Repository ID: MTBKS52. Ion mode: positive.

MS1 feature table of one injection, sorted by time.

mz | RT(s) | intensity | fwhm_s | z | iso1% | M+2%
335.113 | 176 | 2.2e1 | 4 | - | - | -
314.175 | 176 | 1.0e1 | 4 | - | - | -
117.967 | 176 | 4.3e0 | 5 | - | - | -
139.019 | 176 | 4.1e0 | 4 | - | - | -
156.961 | 176 | 4.1e0 | 3 | - | - | -
149.952 | 176 | 7.1e0 | 5 | - | - | -
177.061 | 176 | 4.1e0 | 5 | - | - | -
201.010 | 177 | 1.2e1 | 4 | - | - | -
157.999 | 177 | 9.5e0 | 6 | - | - | -
186.961 | 178 | 2.4e1 | 5 | - | - | -
131.968 | 178 | 5.1e0 | 4 | - | - | -
102.097 | 178 | 2.1e1 | 9 | - | - | -
307.083 | 178 | 4.1e0 | 5 | - | - | -
137.067 | 178 | 4.1e0 | 2 | - | - | -
130.969 | 180 | 3.0e1 | 12 | - | - | -
145.928 | 180 | 9.1e0 | 3 | - | - | -
115.970 | 180 | 1.2e1 | 4 | - | - | -
499.115 | 180 | 1.0e1 | 4 | - | - | -
155.004 | 181 | 2.7e1 | 4 | - | - | -
110.021 | 182 | 1.0e1 | 13 | - | - | -
111.988 | 182 | 7.1e0 | 3 | - | - | -
115.963 | 184 | 7.1e0 | 6 | - | - | -
186.956 | 185 | 1.4e1 | 5 | - | - | -
139.966 | 185 | 8.1e0 | 4 | - | - | -
253.124 | 186 | 2.5e1 | 2 | - | - | -
159.969 | 187 | 6.1e0 | 5 | - | - | -
229.157 | 188 | 2.7e1 | 5 | 1 | 27 | -
155.004 | 188 | 2.2e1 | 3 | - | - | -
114.977 | 188 | 1.0e1 | 3 | - | - | -
112.020 | 188 | 9.1e0 | 9 | - | - | -
309.138 | 189 | 7.1e0 | 4 | - | - | -
112.957 | 189 | 7.1e0 | 5 | - | - | -
102.094 | 190 | 2.1e1 | 14 | - | - | -
114.967 | 190 | 8.2e0 | 6 | - | - | -
100.510 | 190 | 7.0e0 | 4 | - | - | -
115.971 | 190 | 8.1e0 | 2 | - | - | -
112.025 | 191 | 8.1e0 | 7 | - | - | -
223.109 | 191 | 1.9e1 | 2 | - | - | -
112.963 | 191 | 6.4e0 | 4 | - | - | -
130.062 | 192 | 8.1e0 | 3 | - | - | -
192.073 | 192 | 2.4e1 | 5 | - | - | -
158.003 | 193 | 1.4e1 | 3 | - | - | -
111.024 | 194 | 1.9e1 | 4 | - | - | -
241.885 | 194 | 5.1e0 | 4 | - | - | -
143.960 | 195 | 9.1e0 | 6 | - | - | -
115.963 | 195 | 8.1e0 | 4 | - | - | -
115.080 | 196 | 1.2e1 | 4 | - | - | -
186.960 | 196 | 1.9e1 | 5 | - | - | -
142.961 | 196 | 8.1e0 | 2 | - | - | -
117.946 | 196 | 7.1e0 | 3 | - | - | -
172.001 | 196 | 5.1e0 | 4 | - | - | -
156.962 | 196 | 5.1e0 | 3 | - | - | -
115.967 | 197 | 1.0e1 | 3 | - | - | -
494.181 | 198 | 1.5e1 | 3 | - | - | -
359.231 | 198 | 2.9e1 | 3 | - | - | -
128.955 | 199 | 3.2e1 | 39 | - | - | -
111.020 | 199 | 2.0e1 | 14 | - | - | -
127.038 | 200 | 4.1e0 | 3 | - | - | -
625.139 | 200 | 8.1e0 | 3 | - | - | -
100.512 | 200 | 8.1e0 | 5 | - | - | -
558.315 | 200 | 7.7e0 | 3 | - | - | -
757.214 | 201 | 2.4e1 | 2 | - | - | -
209.155 | 201 | 1.9e1 | 2 | - | - | -
730.159 | 201 | 3.5e1 | 4 | - | - | -
201.012 | 201 | 1.2e1 | 8 | - | - | -
605.192 | 201 | 7.7e0 | 4 | - | - | -
140.956 | 202 | 6.1e0 | 5 | - | - | -
375.107 | 202 | 4.1e0 | 4 | - | - | -
599.170 | 203 | 2.3e1 | 4 | - | - | -
102.095 | 203 | 2.4e1 | 5 | - | - | -
744.206 | 203 | 6.1e0 | 5 | - | - | -
158.964 | 204 | 4.6e1 | 5 | - | - | -
186.962 | 204 | 1.7e1 | 5 | - | - | -
574.282 | 204 | 4.1e0 | 5 | - | - | -
110.022 | 206 | 1.2e1 | 6 | - | - | -
185.988 | 206 | 1.0e1 | 4 | - | - | -
139.023 | 207 | 4.1e0 | 4 | - | - | -
100.511 | 207 | 9.1e0 | 5 | - | - | -
107.074 | 207 | 4.1e0 | 5 | - | - | -
787.228 | 208 | 4.6e1 | 3 | - | - | -
693.075 | 208 | 2.4e1 | 3 | - | - | -
155.005 | 208 | 2.1e1 | 5 | - | - | -
112.022 | 209 | 9.1e0 | 4 | - | - | -
201.008 | 210 | 1.3e1 | 5 | - | - | -
130.970 | 210 | 3.2e1 | 26 | - | - | -
583.165 | 210 | 1.5e1 | 5 | - | - | -
613.124 | 210 | 4.1e0 | 4 | - | - | -
182.980 | 211 | 1.2e1 | 7 | - | - | -
102.094 | 212 | 2.3e1 | 4 | - | - | -
259.117 | 212 | 9.1e0 | 3 | - | - | -
169.987 | 212 | 7.1e0 | 6 | - | - | -
110.016 | 212 | 6.1e0 | 3 | - | - | -
436.181 | 213 | 3.0e1 | 2 | - | - | -
127.080 | 213 | 2.4e1 | 2 | - | - | -
186.967 | 213 | 1.9e1 | 5 | - | - | -
185.994 | 214 | 1.3e1 | 8 | - | - | -
130.015 | 214 | 7.1e0 | 4 | - | - | -
110.023 | 215 | 1.0e1 | 7 | - | - | -
112.015 | 215 | 9.1e0 | 5 | - | - | -
691.066 | 216 | 8.1e0 | 4 | - | - | -
635.062 | 216 | 3.3e1 | 3 | - | - | -
603.130 | 217 | 3.2e1 | 3 | - | - | -
583.836 | 217 | 2.0e1 | 4 | - | - | -
629.128 | 217 | 8.1e0 | 4 | - | - | -
632.088 | 217 | 7.1e0 | 4 | - | - | -
110.020 | 218 | 9.1e0 | 6 | - | - | -
142.961 | 218 | 6.3e0 | 6 | - | - | -
130.157 | 218 | 1.3e1 | 3 | - | - | -
169.979 | 219 | 6.1e0 | 9 | - | - | -
145.972 | 219 | 5.1e0 | 6 | - | - | -
436.178 | 219 | 2.7e1 | 6 | - | - | -
155.005 | 219 | 2.4e1 | 9 | - | - | -
467.126 | 220 | 4.7e1 | 4 | - | - | -
102.092 | 220 | 1.5e1 | 9 | - | - | -
468.116 | 220 | 1.6e1 | 3 | - | - | -
115.971 | 221 | 6.1e0 | 3 | - | - | -
111.022 | 221 | 2.2e1 | 9 | - | - | -
147.048 | 222 | 1.6e1 | 3 | - | - | -
100.512 | 222 | 1.0e1 | 3 | - | - | -
401.166 | 223 | 2.8e1 | 5 | - | - | -
743.209 | 223 | 2.6e1 | 3 | - | - | -
655.181 | 223 | 1.7e1 | 3 | - | - | -
182.981 | 223 | 7.1e0 | 5 | - | - | -
156.967 | 223 | 6.1e0 | 2 | - | - | -
111.989 | 223 | 1.3e1 | 4 | - | - | -
171.995 | 223 | 6.1e0 | 6 | - | - | -
727.196 | 224 | 2.3e1 | 4 | - | - | -
128.952 | 224 | 2.5e1 | 5 | - | - | -
107.071 | 225 | 4.1e0 | 6 | - | - | -
155.000 | 225 | 2.4e1 | 4 | - | - | -
452.171 | 226 | 2.2e1 | 3 | - | - | -
743.204 | 227 | 2.9e1 | 2 | - | - | -
139.031 | 227 | 5.1e0 | 4 | - | - | -
149.958 | 227 | 4.6e0 | 3 | - | - | -
102.096 | 228 | 2.3e1 | 3 | - | - | -
1215.215 | 228 | 4.1e1 | 6 | 1 | 64 | -
318.035 | 228 | 2.0e1 | 3 | - | - | -
924.637 | 228 | 1.7e1 | 4 | - | - | -
609.110 | 229 | 1.6e1 | 7 | - | - | -
177.059 | 229 | 2.5e1 | 3 | - | - | -
112.965 | 229 | 6.1e0 | 5 | - | - | -
158.965 | 230 | 4.7e1 | 15 | - | - | -
107.076 | 231 | 4.1e0 | 8 | - | - | -
1214.199 | 231 | 4.5e1 | 5 | - | - | -
564.156 | 231 | 4.3e1 | 5 | - | - | -
338.556 | 231 | 3.0e1 | 5 | - | - | -
636.077 | 231 | 7.1e0 | 5 | - | - | -
599.595 | 232 | 1.4e1 | 3 | - | - | -
1199.209 | 232 | 3.8e1 | 2 | - | - | -
587.135 | 232 | 3.5e1 | 3 | 1 | 40 | -
110.019 | 233 | 8.1e0 | 9 | - | - | -
677.098 | 233 | 4.1e0 | 4 | - | - | -
112.019 | 233 | 1.2e1 | 7 | - | - | -
115.967 | 234 | 5.6e0 | 4 | - | - | -
724.096 | 234 | 1.2e1 | 4 | - | - | -
633.149 | 235 | 3.2e1 | 3 | - | - | -
385.129 | 235 | 2.6e1 | 3 | - | - | -
615.335 | 235 | 1.5e1 | 4 | - | - | -
627.153 | 235 | 3.9e1 | 2 | - | - | -
185.986 | 236 | 1.3e1 | 5 | - | - | -
111.984 | 237 | 8.0e0 | 4 | - | - | -
179.077 | 237 | 9.1e0 | 3 | - | - | -
102.094 | 239 | 2.3e1 | 9 | - | - | -
186.958 | 239 | 1.9e1 | 7 | - | - | -
182.985 | 239 | 1.6e1 | 7 | - | - | -
594.185 | 239 | 7.6e0 | 3 | - | - | -
582.164 | 240 | 2.1e1 | 4 | - | - | -
353.060 | 240 | 2.8e1 | 6 | - | - | -
727.030 | 240 | 1.3e1 | 2 | - | - | -
117.936 | 240 | 5.1e0 | 5 | - | - | -
130.971 | 242 | 3.4e1 | 30 | - | - | -
128.956 | 242 | 3.4e1 | 13 | - | - | -
561.033 | 242 | 1.3e1 | 3 | - | - | -
127.077 | 242 | 1.3e1 | 3 | - | - | -
591.612 | 244 | 1.3e1 | 2 | - | - | -
102.017 | 244 | 5.1e0 | 4 | - | - | -
155.005 | 245 | 2.3e1 | 6 | - | - | -
1069.114 | 245 | 2.5e1 | 3 | - | - | -
361.064 | 245 | 9.1e0 | 3 | - | - | -
185.989 | 245 | 8.1e0 | 10 | - | - | -
115.965 | 246 | 9.1e0 | 5 | - | - | -
640.272 | 246 | 7.1e0 | 4 | - | - | -
840.087 | 247 | 1.7e1 | 3 | - | - | -
158.008 | 247 | 1.3e1 | 3 | - | - | -
114.970 | 247 | 6.3e0 | 5 | - | - | -
169.986 | 248 | 8.1e0 | 7 | - | - | -
151.044 | 248 | 2.2e1 | 4 | - | - | -
310.040 | 249 | 1.7e1 | 5 | - | - | -
610.275 | 249 | 2.9e1 | 4 | - | - | -
592.617 | 249 | 2.7e1 | 3 | - | - | -
141.061 | 249 | 1.4e1 | 3 | - | - | -
331.554 | 249 | 1.1e1 | 4 | - | - | -
330.555 | 250 | 2.7e1 | 2 | - | - | -
1747.384 | 250 | 2.5e1 | 3 | - | - | -
659.086 | 250 | 1.3e1 | 3 | - | - | -
332.556 | 250 | 6.1e0 | 3 | - | - | -
588.132 | 250 | 2.6e1 | 4 | - | - | -
129.126 | 251 | 4.1e0 | 6 | - | - | -
159.105 | 252 | 3.1e1 | 6 | - | - | -
337.062 | 252 | 2.0e1 | 5 | - | - | -
